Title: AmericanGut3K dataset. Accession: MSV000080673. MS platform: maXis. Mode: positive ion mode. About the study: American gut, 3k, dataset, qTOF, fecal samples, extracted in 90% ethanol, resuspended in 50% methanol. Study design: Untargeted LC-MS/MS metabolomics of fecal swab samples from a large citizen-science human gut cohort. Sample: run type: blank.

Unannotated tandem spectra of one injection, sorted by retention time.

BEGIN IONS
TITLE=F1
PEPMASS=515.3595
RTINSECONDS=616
209.0368 6
244.1157 4
346.2671 4
381.7913 4
413.3230 5
439.1901 4
470.9726 7
513.3373 5
513.5141 10
515.3558 100
END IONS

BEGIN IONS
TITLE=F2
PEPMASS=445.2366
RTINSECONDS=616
137.1052 5
159.1165 6
180.8901 4
312.1559 6
325.2965 10
399.2377 16
400.2392 4
427.3568 5
443.2964 22
445.2398 100
END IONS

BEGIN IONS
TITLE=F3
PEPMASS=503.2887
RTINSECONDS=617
133.0843 54
228.0459 53
285.0646 72
305.3322 60
399.2544 61
411.2367 46
437.1878 86
457.2869 91
458.2795 100
501.3268 51
END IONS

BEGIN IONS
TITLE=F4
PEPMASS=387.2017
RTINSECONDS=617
119.0808 6
283.1572 6
325.1580 4
341.1977 14
371.2232 4
384.1077 4
385.2598 13
385.2965 5
387.1976 100
END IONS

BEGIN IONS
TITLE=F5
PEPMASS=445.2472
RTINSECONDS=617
153.0560 44
183.1673 29
187.0340 39
248.9797 40
283.1438 34
312.1848 31
399.2281 100
443.2389 51
443.2938 48
443.3324 91
END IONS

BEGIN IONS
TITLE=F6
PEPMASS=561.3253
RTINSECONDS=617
117.0882 5
124.9874 5
137.0681 4
180.1089 6
310.3048 13
515.3195 6
533.3166 5
559.3799 100
559.5175 13
561.3255 77
END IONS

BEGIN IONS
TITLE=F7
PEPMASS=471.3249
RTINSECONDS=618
95.0853 5
200.0625 8
219.8608 4
242.2767 6
388.2195 7
443.3397 5
468.5070 7
469.3567 5
471.3269 100
END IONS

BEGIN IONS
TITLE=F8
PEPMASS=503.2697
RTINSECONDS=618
117.0896 41
165.0904 36
181.9435 26
253.0911 28
269.0309 24
334.8250 26
399.2142 38
439.9799 32
457.2721 73
501.3756 100
END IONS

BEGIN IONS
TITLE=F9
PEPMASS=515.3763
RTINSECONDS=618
204.9968 100
205.0222 65
218.0450 56
259.1187 59
327.2078 68
469.3618 65
495.3460 71
512.3796 47
513.3509 47
END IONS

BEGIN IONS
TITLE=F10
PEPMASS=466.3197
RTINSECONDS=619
89.0613 48
222.0340 35
234.1002 35
257.0492 53
283.1711 45
295.1877 83
311.2925 100
421.3663 53
423.2879 41
464.2649 58
END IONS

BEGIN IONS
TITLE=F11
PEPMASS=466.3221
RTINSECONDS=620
149.0241 36
195.0171 32
247.1693 37
283.2647 35
311.2821 32
316.1858 31
339.0974 32
340.0926 35
463.2607 40
466.3268 100
END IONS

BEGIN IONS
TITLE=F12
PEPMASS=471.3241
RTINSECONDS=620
149.1378 12
225.0112 12
283.2622 9
303.0380 8
388.9069 10
468.4278 9
468.5466 9
468.9856 9
469.4283 11
471.3298 100
END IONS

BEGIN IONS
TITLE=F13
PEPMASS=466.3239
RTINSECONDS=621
163.9980 72
256.0451 94
281.1808 87
282.6980 63
283.2670 100
295.0638 63
317.1197 63
412.1541 80
445.3314 72
466.3241 98
END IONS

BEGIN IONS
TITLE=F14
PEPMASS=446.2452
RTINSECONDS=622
207.2059 27
341.1961 27
390.2119 20
397.9838 23
399.2344 75
400.2292 20
443.3003 36
443.3381 68
444.2892 32
446.2509 100
END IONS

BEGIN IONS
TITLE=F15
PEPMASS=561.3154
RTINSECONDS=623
139.0352 7
310.3033 5
350.9972 5
457.2823 6
472.9989 4
515.3198 14
516.3069 5
518.9886 7
559.3799 100
559.5146 26
END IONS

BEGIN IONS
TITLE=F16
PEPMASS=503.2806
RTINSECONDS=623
140.0773 5
141.0543 4
224.1676 4
277.0457 4
399.2363 8
458.2744 4
473.1513 5
500.3445 3
501.3508 10
503.2827 100
END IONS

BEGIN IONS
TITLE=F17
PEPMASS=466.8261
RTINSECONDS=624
106.9601 46
180.9989 46
253.0237 69
280.0693 48
295.0633 48
311.2940 43
383.1260 48
385.3091 48
464.4751 100
466.8251 93
END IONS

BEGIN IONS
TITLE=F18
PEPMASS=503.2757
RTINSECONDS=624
176.9888 6
246.1058 7
258.2932 14
269.0071 6
308.3268 6
457.2885 19
483.3527 6
501.3421 16
501.3747 8
503.2803 100
END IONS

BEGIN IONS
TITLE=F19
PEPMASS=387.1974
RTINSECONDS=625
97.0633 8
156.8874 10
191.0207 4
225.1438 4
243.1216 5
284.1640 6
318.9922 6
341.1982 9
385.2538 36
387.1996 100
END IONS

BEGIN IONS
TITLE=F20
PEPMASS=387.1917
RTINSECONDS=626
300.9429 5
304.2350 4
320.9896 5
341.1884 13
342.1915 6
343.9280 7
385.1825 4
385.2500 24
385.2936 13
387.1974 100
END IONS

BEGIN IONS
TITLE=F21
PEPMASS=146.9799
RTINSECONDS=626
122.9617 5
123.9636 100
133.9578 17
146.9780 43
END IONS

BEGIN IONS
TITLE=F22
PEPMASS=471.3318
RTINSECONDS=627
233.7935 6
267.0836 4
273.2441 5
427.3154 5
468.4169 12
468.5685 7
469.2749 4
469.3284 5
469.4804 5
471.3291 100
END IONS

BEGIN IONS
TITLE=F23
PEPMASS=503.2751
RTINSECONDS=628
311.2841 29
453.8714 19
457.2715 63
499.8311 16
501.2736 17
501.3349 100
END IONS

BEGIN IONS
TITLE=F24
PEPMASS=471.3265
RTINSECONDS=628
115.0750 4
241.2237 5
399.3597 8
400.9866 5
425.3293 5
427.2419 4
468.5546 8
469.3127 13
469.4070 7
471.3287 100
END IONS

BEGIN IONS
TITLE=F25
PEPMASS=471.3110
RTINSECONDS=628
177.1146 67
255.0429 42
400.9362 63
448.3657 65
449.8211 65
468.4209 72
469.3040 100
469.3871 53
END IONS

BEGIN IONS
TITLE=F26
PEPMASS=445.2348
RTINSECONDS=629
275.1298 6
317.2236 5
322.2610 6
339.0935 16
341.1916 9
399.2421 9
442.9919 7
443.3065 18
443.3313 26
445.2400 100
END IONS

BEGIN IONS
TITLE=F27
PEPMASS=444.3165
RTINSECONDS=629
95.0825 46
178.9772 43
249.1432 45
283.2580 43
286.1310 55
341.1904 69
369.1271 45
399.2393 49
429.0935 45
444.3230 100
END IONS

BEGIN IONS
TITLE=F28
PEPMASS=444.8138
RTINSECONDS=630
149.0409 47
187.0368 66
199.1368 52
209.0084 42
311.2885 44
342.0956 65
379.1193 50
395.1085 60
399.2359 90
443.3000 100
END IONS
